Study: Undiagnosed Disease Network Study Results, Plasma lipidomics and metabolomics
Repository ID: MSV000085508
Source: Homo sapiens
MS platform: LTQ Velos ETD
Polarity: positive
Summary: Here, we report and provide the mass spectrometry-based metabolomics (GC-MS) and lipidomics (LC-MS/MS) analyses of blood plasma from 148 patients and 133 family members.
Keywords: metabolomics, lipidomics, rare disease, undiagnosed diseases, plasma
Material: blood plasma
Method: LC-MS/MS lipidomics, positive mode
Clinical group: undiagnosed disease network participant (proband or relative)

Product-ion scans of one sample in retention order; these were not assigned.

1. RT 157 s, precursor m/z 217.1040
(86.9824 27) | (118.9387 29) | (121.0716 70) | (129.1484 46) | (133.1481 22) | (157.0219 100) |
(157.9116 31) | (184.9837 77) | (198.0712 58) | (199.1534 84)

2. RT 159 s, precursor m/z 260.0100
(105.0336 10) | (138.0463 15) | (166.1776 14) | (185.0214 8) | (187.0401 17) | (199.1598 11) |
(201.1193 100) | (208.2160 8) | (228.1965 52) | (243.0954 28)

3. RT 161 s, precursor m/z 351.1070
(104.9918 93) | (115.0930 4) | (128.9531 24) | (143.0884 5) | (171.1193 27) | (172.1225 9) |
(186.9114 5) | (186.9949 100) | (260.0055 4) | (268.9083 6)

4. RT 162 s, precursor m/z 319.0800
(191.0206 13) | (223.1344 15) | (230.0151 14) | (231.0721 17) | (237.1472 52) | (259.0950 84) |
(260.1396 35) | (287.1975 100) | (301.2090 63) | (302.1040 20)

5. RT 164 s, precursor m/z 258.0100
(139.1038 38) | (140.0567 21) | (160.1975 54) | (176.0811 100) | (181.0416 52) | (199.1562 68) |
(214.0310 33) | (217.1404 54) | (222.8619 66) | (240.3001 79)

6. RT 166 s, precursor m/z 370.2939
(81.0714 10) | (98.0061 10) | (123.1262 100) | (154.0717 41) | (199.1469 30) | (217.0262 14) |
(283.2579 7) | (288.1682 8) | (339.3560 9) | (353.2628 10)

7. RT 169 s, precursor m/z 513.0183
(183.9431 4) | (255.9506 98) | (256.9737 4) | (257.9593 100) | (358.2663 7) | (478.1453 4) |
(494.3972 14) | (495.2912 18)

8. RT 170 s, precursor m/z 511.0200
(154.0297 19) | (154.9864 9) | (255.9612 100) | (356.2014 18) | (357.2357 61) | (358.3466 13) |
(429.0207 10) | (453.2169 5) | (479.3887 33) | (493.2211 6)

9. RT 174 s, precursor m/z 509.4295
(154.0093 32) | (356.1808 100) | (478.3535 29)

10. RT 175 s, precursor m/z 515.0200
(258.0323 16) | (425.3861 38) | (427.1438 10) | (429.2725 10) | (432.9997 21) | (454.4660 12) |
(455.2715 14) | (496.4137 23) | (497.4179 100) | (498.3957 27)

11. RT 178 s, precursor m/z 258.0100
(89.0619 14) | (104.1332 16) | (139.1519 13) | (153.0791 10) | (160.0773 100) | (183.0604 11) |
(194.2049 10) | (198.1436 70) | (198.9987 13) | (240.0823 32)

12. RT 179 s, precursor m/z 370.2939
(81.0854 10) | (95.1122 4) | (123.0150 100) | (154.0877 29) | (199.0482 26) | (217.0411 11) |
(243.2648 3) | (256.1234 4) | (339.2322 6) | (352.2047 3)

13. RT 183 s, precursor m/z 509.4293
(153.9945 25) | (356.1626 100) | (357.2377 3) | (478.2709 26)

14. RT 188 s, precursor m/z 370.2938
(81.0638 12) | (123.0353 100) | (154.0749 37) | (199.2037 27) | (217.1650 8) | (338.1514 7) |
(339.2833 7) | (352.1720 5)

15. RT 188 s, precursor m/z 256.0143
(72.0935 100) | (98.1195 5) | (123.1188 67) | (124.0929 5) | (143.1222 6) | (154.1258 3) |
(169.9907 9) | (238.2450 14)

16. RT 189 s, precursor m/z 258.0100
(257.0180 14) | (257.9316 1) | (257.9442 1) | (257.9570 1) | (257.9685 1) | (258.0117 100) |
(258.0572 1) | (258.0967 23) | (258.1444 1)

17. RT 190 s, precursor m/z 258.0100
(104.1384 21) | (144.1141 14) | (183.1744 24) | (184.0326 31) | (187.0581 9) | (198.1111 100) |
(200.2387 10) | (226.1897 14) | (239.2604 30) | (240.2252 30)

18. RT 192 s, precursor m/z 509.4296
(123.0422 4) | (154.0531 28) | (356.2022 100) | (478.2781 28) | (491.1858 5)

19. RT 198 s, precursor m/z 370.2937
(79.0096 3) | (81.1140 12) | (95.0250 7) | (98.0354 16) | (122.9986 100) | (147.1534 4) |
(154.0690 36) | (199.0569 25) | (217.0616 13) | (339.1792 6)

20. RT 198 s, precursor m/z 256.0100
(98.0959 14) | (123.1165 100) | (124.1199 11)

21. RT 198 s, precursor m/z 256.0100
(72.0784 100) | (81.1175 7) | (98.0709 4) | (122.9917 69) | (123.9950 8) | (143.0282 5) |
(238.1398 14)

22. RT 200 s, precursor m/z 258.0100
(256.9662 1) | (257.0180 14) | (257.9189 1) | (257.9453 1) | (257.9562 1) | (257.9688 1) |
(258.0116 100) | (258.0568 1) | (258.0967 34) | (258.1448 1)

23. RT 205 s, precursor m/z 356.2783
(123.0555 98) | (140.1557 100) | (153.9882 18) | (185.1215 13) | (198.9294 15) | (302.2057 10) |
(311.3661 8) | (324.1913 6) | (338.3511 6) | (339.3114 18)

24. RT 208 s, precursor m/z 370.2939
(80.9670 13) | (95.0394 3) | (98.0358 9) | (122.9859 100) | (154.0688 41) | (199.0804 32) |
(216.8917 10) | (339.2164 7)

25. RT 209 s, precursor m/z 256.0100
(98.0960 9) | (123.1166 100) | (124.1199 8) | (154.1586 8)

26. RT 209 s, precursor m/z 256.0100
(72.0657 100) | (81.0713 9) | (123.0650 65) | (124.1635 7) | (143.0982 8) | (154.1544 6) |
(238.1678 11)

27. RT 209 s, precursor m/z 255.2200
(98.0961 1) | (123.1166 9) | (154.1585 1) | (255.2188 100)

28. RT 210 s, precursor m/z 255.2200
(72.0648 100) | (73.1070 4) | (81.0714 10) | (98.1110 4) | (123.0049 61) | (124.0395 4) |
(237.1306 7)

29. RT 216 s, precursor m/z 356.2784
(81.0051 24) | (84.0809 8) | (94.9866 8) | (122.9770 100) | (140.1185 81) | (154.0103 46) |
(185.1109 20) | (199.1376 13) | (338.1896 17) | (339.1477 8)

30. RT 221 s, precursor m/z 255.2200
(98.0958 1) | (123.1165 8) | (154.1585 1) | (255.2186 100)
